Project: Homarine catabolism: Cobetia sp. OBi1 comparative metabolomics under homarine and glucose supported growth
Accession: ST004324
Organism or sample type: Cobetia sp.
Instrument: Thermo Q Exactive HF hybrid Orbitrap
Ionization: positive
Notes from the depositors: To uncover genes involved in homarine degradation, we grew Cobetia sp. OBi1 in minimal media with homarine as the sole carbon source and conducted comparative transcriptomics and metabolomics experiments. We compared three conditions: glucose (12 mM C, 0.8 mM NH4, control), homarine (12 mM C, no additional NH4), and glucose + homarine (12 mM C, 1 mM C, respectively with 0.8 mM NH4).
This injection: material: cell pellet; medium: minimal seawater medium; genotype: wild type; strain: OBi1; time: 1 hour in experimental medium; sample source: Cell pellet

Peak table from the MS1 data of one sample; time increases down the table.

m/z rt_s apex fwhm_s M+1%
208.181 152 7.7e3 40 -
152.107 152 7.4e3 8 -
152.948 153 1.1e4 66 -
126.128 153 1.0e4 35 -
140.143 153 9.5e3 52 -
150.091 153 9.4e3 26 -
114.128 153 7.9e3 14 -
332.186 154 1.1e4 36 -
319.055 154 9.1e3 21 -
475.297 154 9.0e3 25 -
473.265 154 8.2e3 31 -
227.095 154 7.5e3 25 -
123.081 155 1.4e4 18 -
202.217 155 1.3e4 192 -
170.970 155 1.1e4 16 -
182.190 155 7.6e3 20 -
139.050 156 2.1e4 81 -
235.081 156 1.7e4 104 -
120.066 156 1.5e4 28 -
239.944 156 1.1e4 52 -
164.136 156 8.5e3 8 -
183.149 156 8.0e3 56 -
329.280 157 2.1e4 216 -
443.032 157 8.1e3 42 -
456.027 158 8.4e3 12 -
161.092 159 3.5e4 36 -
392.288 159 9.3e3 35 -
115.069 162 2.2e4 18 -
146.060 162 1.8e4 20 -
287.062 162 1.2e4 32 -
124.059 162 9.0e3 7 -
211.108 162 7.5e3 10 -
456.883 163 8.4e3 42 -
168.066 163 8.1e3 13 -
151.091 164 9.6e3 21 -
233.112 164 8.3e3 6 -
384.146 164 8.2e3 36 -
394.353 164 8.0e3 10 -
468.390 164 7.9e3 11 -
312.910 164 7.8e3 19 -
476.167 165 9.9e3 27 -
107.090 165 7.5e3 9 -
90.111 166 8.9e3 58 -
221.897 166 8.9e3 35 -
97.040 167 5.2e4 24 -
123.081 167 1.5e4 39 -
243.207 167 8.8e3 62 -
228.232 167 8.0e3 21 -
218.211 167 7.4e3 9 -
144.081 168 7.7e3 12 -
171.186 169 8.4e3 48 -
199.217 170 7.6e3 16 -
100.040 171 1.0e4 129 -
265.080 172 1.6e4 31 -
101.116 172 8.0e3 15 -
181.014 172 7.6e3 18 -
358.234 175 7.9e3 8 -
469.938 176 1.2e4 60 -
520.355 176 1.0e4 107 -
211.108 176 8.8e3 28 -
142.086 176 8.1e3 15 -
139.098 177 1.3e4 34 -
336.326 177 8.5e3 51 -
234.185 178 8.4e3 43 -
213.094 178 7.8e3 14 -
140.986 179 7.4e3 13 -
131.075 180 3.9e4 17 -
394.353 182 8.3e3 19 -
312.229 183 1.0e4 34 -
175.039 184 4.3e4 22 -
216.066 184 1.7e4 30 -
150.091 184 9.2e3 41 -
139.087 184 8.9e3 9 -
228.232 184 8.1e3 43 -
570.457 184 7.7e3 4 -
117.139 185 7.5e3 56 -
148.097 186 1.7e4 26 -
318.191 187 8.3e3 74 -
121.101 187 7.7e3 12 -
191.013 188 8.8e3 16 -
189.123 188 8.2e3 39 -
287.105 189 1.4e4 30 -
188.128 189 9.0e3 50 -
285.098 190 1.2e4 42 -
197.103 192 1.2e4 25 -
171.186 192 8.2e3 21 -
272.970 193 5.5e4 159 -
291.106 193 1.2e4 50 -
140.986 193 8.9e3 17 -
164.107 193 8.4e3 46 -
213.094 193 8.2e3 6 -
364.233 193 7.9e3 40 -
288.944 194 1.3e4 110 -
85.040 194 8.5e3 29 -
218.212 194 7.6e3 18 -
318.028 195 1.6e4 118 -
185.184 195 8.4e3 41 -
256.264 195 8.0e3 29 -
313.996 196 5.3e4 157 -
304.175 196 8.9e3 41 -
199.049 196 8.7e3 38 -
245.096 196 7.8e3 15 -
153.091 196 7.5e3 17 -
399.109 197 1.7e4 89 -
121.040 197 1.4e4 36 -
362.217 197 7.9e3 38 -
139.087 198 9.5e3 30 -
170.078 198 9.4e3 8 -
140.082 200 2.2e4 33 -
97.051 200 9.0e3 7 -
112.062 201 5.1e4 24 -
96.056 201 2.7e4 23 -
106.066 201 1.5e4 28 -
135.048 201 9.7e3 78 -
210.058 201 8.3e3 45 -
213.094 201 8.2e3 6 -
154.123 201 8.2e3 35 -
304.285 201 8.1e3 20 -
85.051 201 7.5e3 6 -
123.081 202 1.5e4 7 -
394.353 202 9.0e3 52 -
359.054 202 8.8e3 13 -
142.098 202 8.0e3 24 -
120.056 203 8.7e4 20 -
215.139 203 1.2e4 42 -
144.927 203 1.1e4 63 -
126.128 203 8.4e3 33 -
174.185 203 7.8e3 26 -
92.071 203 7.5e3 26 -
124.112 203 7.4e3 17 -
157.061 204 8.0e3 44 -
208.181 205 8.5e3 6 -
125.079 206 3.7e4 21 -
168.066 206 2.3e4 28 -
150.077 206 1.5e4 24 -
189.095 206 1.1e4 19 -
130.050 206 1.1e4 70 -
150.055 206 1.0e4 13 -
142.086 206 9.8e3 87 -
123.080 207 1.6e4 5 -
95.050 207 1.0e4 50 -
218.211 207 9.0e3 11 -
99.100 207 8.7e3 49 -
364.233 207 7.8e3 9 -
199.144 207 7.7e3 19 -
172.081 208 8.6e3 17 -
113.046 208 8.2e3 49 -
173.089 209 1.1e4 12 -
152.067 209 8.2e3 11 -
429.016 210 1.0e4 29 -
176.092 210 7.5e3 8 -
186.185 210 7.4e3 21 -
172.153 211 9.9e3 99 -
473.265 211 8.9e3 11 -
196.108 211 7.9e3 20 -
104.037 212 1.4e4 300 -
171.186 212 9.4e3 61 -
172.091 213 8.3e4 17 9
154.080 213 5.8e4 19 -
141.066 213 3.2e4 19 -
397.974 213 2.5e4 152 -
134.060 213 2.3e4 13 -
123.081 213 1.7e4 8 -
187.144 213 1.0e4 48 -
139.095 213 8.3e3 8 -
721.507 213 7.5e3 22 -
174.107 214 1.8e4 14 -
136.087 214 1.0e4 35 -
234.185 214 9.2e3 47 -
137.059 214 9.0e3 21 -
152.071 215 6.9e4 14 -
173.100 215 5.5e4 15 -
279.019 216 1.2e4 62 -
219.899 216 9.1e3 12 -
107.086 216 8.1e3 16 -
185.184 217 8.8e3 12 -
502.089 218 9.1e3 22 -
349.197 219 3.0e4 19 -
273.095 219 2.2e4 33 -
253.106 219 2.0e4 27 -
681.483 219 1.2e4 108 -
302.196 219 8.4e3 18 -
547.148 220 1.7e4 22 -
126.055 220 1.6e4 28 -
339.088 220 1.0e4 22 -
337.161 220 9.9e3 31 -
119.036 220 8.9e3 15 -
182.118 220 7.5e3 13 -
121.101 220 7.4e3 38 -
285.098 222 7.7e3 22 -
363.176 223 2.8e4 24 -
336.326 223 9.0e3 38 -
186.076 224 8.1e4 34 -
144.066 224 4.8e4 37 -
335.165 224 1.9e4 17 -
84.067 224 8.0e3 9 -
400.244 224 7.4e3 17 -
85.040 225 8.0e3 17 -
126.128 225 7.5e3 26 -
443.032 226 8.5e3 62 -
